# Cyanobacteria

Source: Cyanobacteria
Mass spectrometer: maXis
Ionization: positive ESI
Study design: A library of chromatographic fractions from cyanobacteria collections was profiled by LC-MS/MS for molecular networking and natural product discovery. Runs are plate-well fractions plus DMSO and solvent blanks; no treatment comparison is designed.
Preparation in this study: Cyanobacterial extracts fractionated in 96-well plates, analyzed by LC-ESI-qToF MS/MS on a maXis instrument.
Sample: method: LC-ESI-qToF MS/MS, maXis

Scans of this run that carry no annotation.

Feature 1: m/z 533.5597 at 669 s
531.5299:95;
531.3842:7;
530.5261:100;
530.4598:4;
515.4069:12;
453.7780:5;
432.3173:12;
431.9272:4;
431.3116:45;
430.9124:5;
419.3115:5;
417.2976:8;
400.9438:5;
390.3088:5;
362.9265:6;
359.2807:5;
334.2585:5;
333.2386:5;
291.1920:5;
227.9522:5;
226.9504:38;
123.0821:5

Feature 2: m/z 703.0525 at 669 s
701.5219:10;
701.4507:14;
701.3849:19;
700.6410:11;
700.4909:13;
699.4946:9;
660.7835:10;
567.8834:9;
566.8855:29;
566.3624:11;
565.2501:9;
533.0255:11;
502.3573:11;
498.9039:31;
430.9146:73;
365.0212:10;
362.9266:29;
294.9386:12;
275.1566:9;
227.9583:15;
226.9515:100;
158.9646:49

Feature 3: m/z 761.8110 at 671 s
758.4645:15;
686.5712:21;
674.5640:22;
674.5361:16;
673.5341:50;
592.8364:12;
566.9404:13;
502.4289:12;
501.3999:41;
500.3936:100;
495.5722:15;
494.5605:12;
488.8578:22;
482.3874:33;
481.4064:12;
430.9189:14;
339.1343:13;
237.1533:12;
236.1502:30;
226.9506:22;
158.9644:24;
90.9693:12

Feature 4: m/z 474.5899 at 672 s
472.5719:31;
472.4863:100;
472.3816:31;
472.3310:31;
471.3740:34;
471.3265:34;
468.9628:31;
458.4187:32;
404.9660:36;
404.9100:30;
397.6559:42;
330.6505:35;
301.2161:34;
271.0467:63;
268.9671:55;
265.8760:36;
226.8709:33;
200.9504:78;
189.0547:37;
175.0146:34;
135.0550:30;
105.0646:38

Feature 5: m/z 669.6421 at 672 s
666.5349:21;
666.4499:24;
598.4305:21;
582.9033:19;
498.9052:53;
494.7826:19;
494.5613:19;
430.9126:45;
417.8397:19;
414.4262:20;
362.9267:29;
325.0304:19;
312.2940:21;
311.3026:20;
301.2195:18;
283.9323:21;
265.9669:21;
232.9226:21;
226.9495:100;
188.1121:22;
158.9668:42;
100.0118:27

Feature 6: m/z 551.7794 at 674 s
549.6119:19;
549.4056:22;
549.3410:17;
548.5997:18;
548.4087:17;
519.4147:17;
519.3602:18;
511.2798:17;
509.5423:39;
508.5425:100;
494.5534:33;
492.5486:34;
481.2603:26;
452.4793:21;
344.2610:17;
298.3407:23;
278.2875:17;
268.3016:17;
248.2308:21;
226.2357:16;
175.0960:18;
142.9550:21

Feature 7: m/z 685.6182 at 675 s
685.6174:12;
683.7072:6;
683.5670:100;
683.4314:18;
683.1005:6;
667.5010:6;
615.4248:6;
557.4390:6;
487.4015:7;
474.4120:15;
460.3974:6;
430.9313:6;
430.8983:6;
427.3226:12;
421.0712:7;
402.3181:14;
401.3132:31;
360.2359:7;
294.9400:6;
226.9494:7;
203.1145:6;
90.9769:6

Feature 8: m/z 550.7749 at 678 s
548.6132:24;
509.5444:27;
508.5450:100;
506.2089:13;
498.2797:12;
495.5972:19;
494.5582:17;
493.5592:20;
492.5438:35;
485.3653:12;
481.8517:12;
481.2597:13;
464.2479:12;
452.4781:33;
400.8643:12;
313.2195:15;
299.3611:14;
247.1288:12;
243.9455:15;
226.9488:14;
223.0628:12;
136.9950:16

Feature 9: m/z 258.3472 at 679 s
256.3024:40;
256.2566:31;
233.0607:30;
189.1614:35;
188.9831:100;
180.9819:48;
179.0038:35;
152.9688:42;
111.0812:34;
102.9058:44;
74.9355:32

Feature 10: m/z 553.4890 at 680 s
551.6323:14;
551.3628:11;
550.6276:21;
550.5408:3;
524.3562:3;
509.5493:8;
508.5462:15;
499.2810:7;
498.2848:29;
497.2809:100;
494.5570:3;
492.5487:7;
442.2247:9;
441.2161:12;
417.3722:3;
253.0467:3

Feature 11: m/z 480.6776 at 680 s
478.3948:33;
478.3250:38;
443.8434:43;
442.3021:82;
441.2964:100;
439.5154:44;
439.3569:44;
437.3277:49;
408.4451:43;
381.1155:55;
364.3337:54;
359.9868:57;
343.1260:52;
305.1692:48;
256.2623:44;
243.9363:48;
229.2628:43;
214.9277:50;
173.0538:44;
147.1246:56;
127.1460:43

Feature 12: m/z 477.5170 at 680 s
475.4636:66;
475.1014:27;
460.5129:41;
440.3286:22;
422.2439:27;
420.2406:64;
419.2296:100;
363.2824:26;
363.1724:39;
322.3528:25;
310.9945:23;
308.1099:24;
301.1747:32;
270.9829:34;
251.0464:68;
228.2366:32;
223.1342:24;
205.0445:24;
202.9869:29;
189.1615:27;
181.8851:27;
164.9147:23

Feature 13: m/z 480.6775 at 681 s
478.7949:59;
477.3810:48;
463.3738:47;
442.2895:58;
441.2963:95;
438.9566:60;
437.1160:47;
420.8957:64;
413.2697:58;
411.1195:52;
385.2557:48;
385.2206:47;
371.1712:100;
364.0640:62;
299.1546:47;
258.2753:55;
242.2801:51;
228.2756:47;
228.2325:51;
226.9548:66;
225.2196:49;
172.0972:49

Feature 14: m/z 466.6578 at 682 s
464.5158:100;
464.2866:54;
454.6987:78;
428.2837:62;
401.0460:54;
400.2153:56;
399.0657:54;
390.3495:53;
353.1188:81;
333.0790:66;
325.2242:56;
293.2207:68;
270.3127:56;
266.2947:59;
265.9637:90;
243.2903:54;
242.2889:66;
226.9476:72;
158.9645:49

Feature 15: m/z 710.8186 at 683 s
708.5958:8;
708.4980:9;
707.5974:7;
707.4922:4;
664.4578:5;
663.4566:5;
620.5417:4;
495.2715:8;
494.5656:5;
476.4174:9;
475.4192:37;
474.4139:100;
461.4043:5;
460.3973:25;
446.3781:10;
428.3364:5;
427.3297:24;
362.9393:4;
236.1454:4;
226.9500:7;
200.9537:4;
144.1010:4

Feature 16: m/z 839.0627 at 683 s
837.5400:16;
821.6972:13;
770.8555:14;
702.8633:26;
688.4932:11;
634.8730:34;
585.2504:13;
584.2563:16;
583.2543:36;
566.8903:16;
503.4460:12;
498.8932:17;
488.4336:14;
469.3573:12;
460.2736:11;
430.9130:23;
362.9271:18;
329.0351:22;
227.9528:20;
226.9499:100;
184.8948:11;
162.1143:12

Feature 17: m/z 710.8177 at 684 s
708.5139:9;
620.5278:4;
551.3270:5;
476.4188:8;
475.4207:26;
474.4173:100;
468.3692:4;
461.4009:8;
460.3992:16;
456.3689:7;
447.3905:3;
446.3832:9;
439.2087:5;
427.3312:21;
400.3727:3;
263.1324:4;
236.1445:12;
226.9485:3;
165.1347:5;
162.1121:6;
144.1014:8;
115.1101:4

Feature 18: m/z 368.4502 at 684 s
366.1709:6;
329.2230:6;
328.3532:7;
327.3447:19;
326.3436:63;
320.8760:6;
320.3451:6;
314.3443:6;
312.3227:6;
309.3334:16;
308.3284:20;
298.3124:7;
295.7851:5;
285.3326:6;
283.3177:19;
282.3162:100;
282.0650:6;
261.8590:7;
254.8869:8;
236.1255:6;
112.1113:6;
74.9443:6

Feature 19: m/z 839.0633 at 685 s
836.5385:10;
835.5556:11;
772.8460:10;
722.6664:11;
706.5714:12;
703.8635:14;
702.8629:39;
634.8947:16;
634.8620:25;
587.4768:11;
584.2621:12;
583.2518:33;
567.8937:14;
566.8889:48;
499.9218:10;
430.9248:12;
370.3711:11;
364.8965:10;
362.9254:33;
259.1422:10;
226.9505:100;
158.9633:23

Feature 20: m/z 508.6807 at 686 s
506.5648:100;
505.9449:28;
505.5124:34;
505.3432:49;
504.3394:34;
504.3059:26;
493.5497:38;
492.5520:53;
471.7857:27;
469.3305:35;
439.1488:50;
371.1608:57;
325.3784:28;
285.2951:37;
284.2953:59;
282.3153:37;
257.2659:39;
256.2633:94;
255.2834:38;
254.2803:59;
197.1165:27;
142.9385:28

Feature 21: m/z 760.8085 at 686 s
758.6198:18;
757.0294:14;
674.5410:19;
673.5439:28;
671.5475:14;
603.0292:12;
501.3950:20;
500.3921:100;
497.1532:10;
488.8764:13;
482.3821:37;
473.3335:10;
438.3814:10;
391.2816:11;
359.3753:11;
284.8181:11;
281.9442:11;
237.1580:12;
236.1492:38;
226.9526:12;
212.0900:11;
130.0862:18

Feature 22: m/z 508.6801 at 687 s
506.5652:63;
492.5448:100;
470.3770:22;
469.3237:57;
459.4032:31;
447.5396:22;
441.2856:22;
439.1528:35;
427.8019:22;
419.8471:22;
371.1584:61;
370.8683:25;
309.1689:25;
306.8974:32;
296.3460:23;
289.1324:23;
286.3157:23;
284.2923:64;
282.3082:32;
258.2795:22;
256.2634:52;
186.0898:22

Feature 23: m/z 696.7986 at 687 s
694.6301:14;
693.4702:14;
693.4150:11;
664.4354:11;
627.4875:10;
486.4617:12;
462.4071:15;
461.3969:22;
460.4002:100;
446.3954:10;
422.1537:10;
390.8802:10;
378.1031:13;
340.3334:11;
311.2931:21;
302.8481:10;
262.1226:10;
226.9524:21;
200.9509:10;
188.1420:11;
162.1209:10;
158.9652:10

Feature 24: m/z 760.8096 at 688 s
758.6311:12;
758.5701:20;
758.0204:17;
757.5474:15;
757.0292:17;
741.6101:15;
702.8673:14;
689.3810:12;
674.5475:22;
673.5405:44;
501.3992:19;
500.3940:100;
482.3853:26;
448.7907:13;
352.8944:13;
237.1565:14;
236.1476:45;
226.9530:25;
200.1254:12;
158.9596:22;
146.1150:12;
144.0969:15

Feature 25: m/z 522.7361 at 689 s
520.5782:50;
519.5555:21;
519.4471:37;
506.3077:21;
482.2825:24;
476.0605:21;
464.5139:31;
455.2761:22;
388.8429:32;
387.0544:22;
368.3820:23;
359.4132:23;
337.1586:22;
297.2958:26;
291.1831:26;
271.3183:59;
270.3146:100;
252.1526:21;
226.7511:28;
219.1369:30;
184.8852:33;
171.1015:22

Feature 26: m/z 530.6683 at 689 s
528.5503:51;
528.4230:20;
487.8370:29;
465.4235:22;
431.3446:20;
430.9108:20;
393.1930:24;
383.1809:21;
382.3712:22;
367.2487:22;
362.9261:19;
352.8909:27;
280.0699:22;
279.2035:27;
276.8029:22;
270.3199:24;
260.7812:20;
226.9525:100;
184.8949:19;
158.9659:22;
120.9853:21;
90.9769:24

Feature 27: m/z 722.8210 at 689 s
720.5809:14;
720.4865:15;
719.8130:12;
719.4917:20;
718.8305:10;
686.4395:31;
685.4333:100;
632.5421:14;
551.5497:10;
549.3790:10;
488.4250:12;
486.4157:28;
461.3973:20;
460.4015:18;
449.9087:9;
387.3676:11;
385.2050:12;
226.9512:24;
217.1005:9;
213.1550:11;
200.9510:14;
158.9622:10

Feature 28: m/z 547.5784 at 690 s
545.5660:37;
545.4119:59;
545.3734:100;
545.3245:50;
544.4390:61;
500.3662:37;
494.3315:36;
492.5472:37;
481.2653:72;
480.3768:38;
450.8715:39;
445.7864:44;
429.3097:37;
414.7180:40;
379.9201:43;
344.2209:37;
317.1795:43;
298.3440:82;
291.1390:40;
284.9156:36;
256.2639:51;
107.9635:47

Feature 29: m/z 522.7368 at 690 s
520.5743:59;
520.5409:43;
520.3510:25;
506.5213:26;
505.5455:25;
489.3439:37;
489.3043:41;
482.3487:43;
464.5428:30;
456.8513:25;
455.3131:26;
424.9046:28;
420.3969:28;
386.1692:25;
326.3439:29;
280.2923:25;
271.3194:28;
270.3146:100;
226.9529:27;
221.1349:29;
207.1377:35;
184.8897:32

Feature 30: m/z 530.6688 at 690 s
528.8112:30;
528.5441:61;
527.3830:51;
527.2704:32;
520.7935:35;
498.5595:37;
415.1263:28;
399.3272:39;
398.3774:34;
396.8539:31;
391.0289:29;
362.9285:40;
361.1534:31;
279.1841:40;
256.9549:37;
244.9778:36;
226.9521:100;
213.1079:30;
193.0863:31;
184.8836:28;
161.0583:39;
158.9645:37

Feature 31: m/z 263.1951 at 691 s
261.2452:4;
261.1312:100;
259.1604:7;
252.8665:5;
242.8781:8;
241.2519:4;
239.8385:4;
205.1181:6;
196.8982:4;
190.9880:5;
172.0706:5;
145.0704:4;
128.9537:5;
81.9725:4

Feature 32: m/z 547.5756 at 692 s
545.5588:67;
545.4972:39;
545.3711:74;
544.3903:60;
531.9600:44;
492.5485:100;
481.2662:64;
476.3030:38;
470.3250:42;
465.5217:42;
433.3257:39;
410.9012:42;
318.2183:36;
298.3503:77;
270.3097:48;
257.2679:47;
244.9315:39;
234.1904:37;
229.0818:39;
221.0820:35;
111.1147:41;
90.9768:38

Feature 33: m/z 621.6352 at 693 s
619.4517:68;
604.4619:36;
603.4551:55;
548.4010:33;
520.5883:30;
507.3637:30;
479.3613:47;
478.3596:43;
477.3519:55;
426.2586:56;
409.2628:41;
407.2739:100;
394.2647:55;
377.2688:32;
352.9044:48;
340.3553:64;
324.1871:34;
295.1520:69;
267.1198:32;
223.1257:35;
211.0568:99;
138.0277:35

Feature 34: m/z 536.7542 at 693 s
534.4574:48;
534.3092:45;
533.8400:45;
533.3234:99;
507.2895:49;
504.8232:47;
497.1588:48;
478.5695:47;
474.2440:57;
441.3089:47;
421.7991:51;
416.3452:49;
403.2869:48;
399.8380:51;
399.2693:51;
330.8176:60;
318.7909:52;
284.2850:56;
226.9456:75;
223.1555:65;
216.0789:57;
158.9625:100

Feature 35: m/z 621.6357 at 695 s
619.4460:45;
603.4625:44;
510.3524:51;
493.3562:30;
479.3586:25;
478.3619:65;
477.3594:68;
449.3195:30;
435.3116:26;
426.2595:24;
408.2788:28;
407.2756:68;
394.2684:70;
335.2584:62;
309.1606:37;
295.1493:32;
281.1331:25;
267.1148:37;
226.9522:26;
222.1292:27;
211.0570:100;
138.0296:64

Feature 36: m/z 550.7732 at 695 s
548.8275:17;
548.5446:34;
548.4672:16;
527.5460:15;
509.5522:26;
508.5459:100;
497.2742:36;
492.5478:35;
481.2694:17;
441.2173:17;
418.7963:17;
391.1559:17;
340.1318:18;
312.3857:22;
307.1886:17;
303.1428:15;
298.3458:25;
256.2704:21;
241.2742:20;
226.9519:20;
146.1176:18;
140.9568:16

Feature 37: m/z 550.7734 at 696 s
549.1788:45;
548.8524:36;
548.5308:34;
548.3258:33;
547.3455:35;
523.8555:40;
508.5434:81;
508.3067:40;
497.2764:100;
492.5479:63;
485.3877:39;
480.5558:39;
450.8435:34;
441.3154:37;
375.1959:35;
373.1521:39;
362.9338:33;
298.3455:36;
284.3350:41;
269.3068:34;
259.8952:34;
255.2840:34

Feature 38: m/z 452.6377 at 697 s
451.0069:57;
450.3637:100;
450.2382:54;
449.3572:87;
414.2653:47;
413.2001:44;
411.0109:48;
387.1916:40;
385.1736:38;
320.8579:46;
318.8722:54;
293.1252:44;
267.2472:40;
265.1144:43;
235.7860:44;
229.2659:40;
228.2638:48;
216.9189:52;
200.8608:46;
184.8950:59;
158.9648:49

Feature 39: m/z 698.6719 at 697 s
696.7142:16;
696.6113:82;
695.4965:13;
670.5226:13;
634.9667:16;
593.4474:13;
566.8888:45;
551.3585:13;
533.3064:13;
515.2656:12;
460.3939:41;
430.9895:19;
430.9150:65;
421.3329:11;
366.2010:12;
332.2664:12;
311.2918:16;
300.9712:13;
294.9402:12;
226.9502:100;
190.1867:14;
158.9622:27

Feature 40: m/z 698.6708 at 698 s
697.0357:11;
696.6100:100;
696.5178:11;
695.4816:14;
679.5176:12;
634.8856:12;
634.8563:12;
587.4669:12;
566.8898:23;
535.2980:13;
498.9013:26;
461.4019:17;
460.3977:33;
430.9136:68;
410.0636:11;
386.3504:10;
362.9239:10;
269.9571:10;
256.9717:10;
227.9183:12;
226.9505:92;
158.9655:17

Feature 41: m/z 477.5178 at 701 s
475.3830:23;
475.3051:100;
474.4665:21;
458.1372:27;
439.1521:29;
435.1667:34;
432.3943:29;
406.7294:30;
405.8911:28;
382.9468:42;
368.1296:37;
340.3589:36;
319.0209:26;
271.1249:30;
270.9747:24;
265.1463:29;
264.1009:27;
228.2649:38;
199.1272:33;
137.0951:30;
110.1039:28

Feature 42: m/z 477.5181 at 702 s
475.7910:53;
475.4074:50;
475.3215:75;
474.8017:74;
474.4066:63;
474.3735:71;
474.2987:57;
473.7237:85;
441.2737:46;
432.9001:46;
373.2137:49;
369.2765:48;
307.2655:51;
256.2595:43;
243.9445:53;
243.2812:55;
228.2608:45;
226.9554:52;
219.1371:60;
216.1869:52;
158.9673:100;
137.0977:47

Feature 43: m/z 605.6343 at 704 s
603.4575:80;
603.4099:100;
602.4376:27;
601.3849:22;
510.5553:30;
472.9046:45;
469.9294:45;
446.8884:19;
393.2922:21;
378.2471:20;
341.0724:18;
336.9230:27;
333.1668:18;
303.1536:24;
290.1862:21;
282.3177:55;
226.9507:33;
219.1402:19;
200.9516:27;
197.1755:19;
161.1423:26;
142.9388:20

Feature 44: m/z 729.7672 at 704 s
727.5192:8;
727.4584:17;
699.4831:8;
698.9849:15;
698.4896:12;
687.4382:23;
686.4393:51;
685.4367:100;
658.5779:15;
646.5410:14;
645.5424:51;
621.4279:10;
524.8517:11;
473.3324:24;
455.8289:9;
446.3124:10;
362.9260:8;
320.8618:16;
252.8782:14;
226.9494:12;
158.9633:20;
151.1291:9

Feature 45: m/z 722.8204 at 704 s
719.8196:15;
719.4934:12;
718.8108:13;
686.4376:23;
685.4333:100;
654.4224:9;
634.5613:9;
612.9062:9;
583.7405:10;
530.5718:10;
515.9135:9;
491.4035:9;
486.4147:22;
486.3794:10;
460.4044:17;
459.3829:9;
420.8823:13;
411.3220:9;
373.2640:11;
242.9247:10;
226.9480:16;
158.9640:18

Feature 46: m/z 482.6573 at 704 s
480.5499:100;
466.5582:4;
464.5146:7;
462.3858:5;
442.2945:6;
441.2993:5;
423.2183:5;
385.3072:5;
355.2576:5;
349.1933:8;
273.0982:7;
256.3105:5;
254.2818:8;
242.2831:6;
133.0258:6

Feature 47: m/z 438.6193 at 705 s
436.3736:41;
406.2406:34;
383.3486:36;
371.1606:100;
363.0513:40;
360.9691:37;
320.9327:44;
273.1900:32;
253.8680:41;
243.2067:36;
242.9337:33;
242.2859:33;
241.2681:35;
238.1260:44;
226.9507:87;
209.1104:37;
173.1168:44;
158.9593:38;
155.1100:34;
144.1281:39;
125.8816:36;
125.0948:38

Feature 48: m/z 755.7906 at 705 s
752.6064:13;
713.3760:17;
711.3827:42;
695.3502:13;
683.4754:11;
672.5618:13;
671.5530:15;
508.8586:11;
501.3297:13;
496.5638:11;
488.8789:12;
479.0957:13;
474.3399:20;
473.3339:100;
430.9209:15;
254.1852:12;
242.9247:11;
233.1506:13;
226.9490:16;
216.9293:14;
198.9871:12;
146.1176:12

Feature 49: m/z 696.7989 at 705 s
693.4567:30;
632.5173:18;
591.9796:17;
572.2546:18;
563.1193:17;
481.5726:34;
461.4017:24;
460.3961:100;
430.9026:44;
406.9187:17;
362.9241:19;
352.8873:20;
312.2952:29;
311.2923:19;
311.2157:19;
272.6969:20;
232.0824:20;
227.1319:20;
226.9541:50;
221.1238:18;
187.0576:18;
158.9655:31

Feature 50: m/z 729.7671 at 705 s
727.6505:24;
727.6017:22;
727.4633:36;
711.1796:18;
699.4775:25;
698.4794:55;
687.4399:24;
686.4373:74;
685.4334:100;
659.5858:29;
658.5692:77;
646.5521:58;
645.5438:65;
494.5657:19;
473.3305:32;
445.2949:21;
430.9151:16;
420.8360:16;
283.1585:16;
252.8769:19;
226.9488:39;
115.0908:19

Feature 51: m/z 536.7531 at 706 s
534.5605:41;
533.4114:59;
533.3532:62;
521.5718:52;
495.5289:81;
494.5327:100;
493.5542:58;
492.5486:53;
482.5337:47;
473.8708:53;
469.3338:41;
322.2422:51;
316.7971:41;
287.7945:49;
284.3383:49;
282.3322:52;
268.3020:59;
256.2609:41;
254.2867:47;
226.9500:42;
209.0298:46;
200.9473:52

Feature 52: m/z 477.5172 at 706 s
475.8032:66;
475.3760:46;
475.3228:100;
474.8155:90;
474.4591:38;
474.3428:52;
458.4361:49;
341.1895:55;
270.9681:90;
255.9233:55;
242.2798:77;
226.9488:68;
211.2045:56;
211.0397:87

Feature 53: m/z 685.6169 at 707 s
685.6110:50;
683.9677:19;
683.7275:11;
683.5670:100;
683.4286:48;
643.4444:14;
622.4848:10;
621.5350:13;
621.4646:21;
617.4592:12;
519.3600:15;
494.5546:17;
476.9326:11;
474.4038:16;
460.3952:12;
430.9125:12;
402.3192:22;
401.3109:19;
373.2639:19;
272.1929:15;
226.9515:31;
214.1529:14

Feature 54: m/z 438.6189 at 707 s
436.3732:48;
417.9693:55;
389.2254:61;
372.1608:61;
371.1580:81;
368.9889:62;
346.7536:59;
226.9490:100;
219.0688:59;
215.2571:64;
214.2558:69;
190.9029:83;
166.8338:62;
164.9144:59

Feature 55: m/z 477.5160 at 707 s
475.3703:25;
475.3260:100;
475.2813:47;
475.2553:26;
474.8146:39;
474.3779:33;
441.7744:39;
434.9673:45;
432.3379:24;
378.9893:31;
242.9239:34;
226.9455:29;
165.0959:45

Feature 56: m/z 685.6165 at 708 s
685.6177:63;
683.9552:22;
683.6636:16;
683.5674:100;
683.4449:42;
682.3919:14;
634.4438:14;
621.4797:16;
539.2535:13;
529.8140:12;
519.3666:16;
488.4291:18;
474.4160:45;
460.3983:27;
430.9136:20;
402.3128:18;
401.3137:44;
272.2018:14;
226.9489:34;
173.1534:14;
136.0429:15;
129.9838:13

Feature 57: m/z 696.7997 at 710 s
694.6351:24;
694.4349:21;
687.5223:24;
663.4509:21;
629.4777:20;
510.7853:22;
461.4046:21;
460.3972:100;
452.5307:27;
430.9111:26;
386.3576:25;
376.8158:23;
367.2904:22;
347.2766:24;
311.2975:25;
263.0318:21;
236.9052:24;
226.9493:33;
173.1453:22;
144.1003:26;
113.0802:21;
45.0357:25

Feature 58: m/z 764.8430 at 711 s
762.6169:14;
761.6058:42;
760.8647:14;
695.6014:17;
659.2501:12;
652.8084:11;
651.7260:12;
566.8933:16;
501.3968:28;
500.3952:100;
494.5490:23;
488.8696:12;
483.3831:13;
482.3770:28;
430.9183:16;
428.9467:12;
362.9297:14;
315.1556:12;
236.1492:23;
226.9511:50;
162.1260:12;
158.9643:17

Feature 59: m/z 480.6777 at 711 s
478.5031:49;
477.3646:60;
411.2323:65;
411.0185:72;
404.2775:54;
382.4683:51;
382.4216:59;
355.2669:100;
337.1438:50;
310.3560:49;
278.9088:50;
256.3025:62;
256.2670:55;
254.2820:50;
242.2795:49;
216.9770:64;
196.8316:55;
195.1241:72;
158.9621:59;
143.9966:58;
130.1542:60;
48.9175:47

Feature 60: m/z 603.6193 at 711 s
601.5042:75;
600.6324:55;
576.4885:37;
559.2254:37;
502.3841:37;
437.1449:37;
430.9089:60;
403.9175:37;
401.9286:37;
389.2258:37;
371.1519:37;
362.9213:85;
349.2669:36;
336.9392:37;
294.9332:80;
290.1788:40;
270.9842:42;
248.1370:41;
226.9489:100;
173.1506:38;
158.9632:94;
109.0958:38

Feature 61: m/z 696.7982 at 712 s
632.4766:23;
601.5104:24;
518.3862:23;
493.1286:25;
482.5463:21;
464.8353:22;
462.4490:25;
462.4019:21;
461.4063:48;
460.3980:100;
446.3853:26;
371.1941:20;
362.9270:30;
352.8981:23;
312.2975:37;
311.2889:47;
228.0682:20;
226.9497:31;
217.9279:22;
194.9991:23;
189.1313:20;
187.0655:24

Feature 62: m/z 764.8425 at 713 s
762.6002:9;
761.6055:30;
760.5895:14;
596.8500:9;
566.8809:15;
556.8429:12;
516.3929:13;
502.3955:14;
501.4008:10;
500.3937:100;
498.8918:10;
495.5710:10;
482.3862:55;
362.9261:11;
236.1523:21;
227.9542:10;
226.9519:29;
216.9159:12;
200.1255:10;
158.9662:10;
144.0995:9;
105.0708:10

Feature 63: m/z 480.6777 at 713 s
478.5106:52;
478.4818:86;
477.3888:100;
465.5353:43;
464.5098:50;
454.9918:48;
450.2381:50;
441.2888:73;
439.3613:42;
434.8271:47;
419.1914:59;
415.9387:56;
405.8357:51;
265.1111:73;
257.2953:47;
254.2740:43;
251.1205:57;
226.2361:50;
223.0511:58;
210.9732:44;
207.1727:43;
111.1190:50
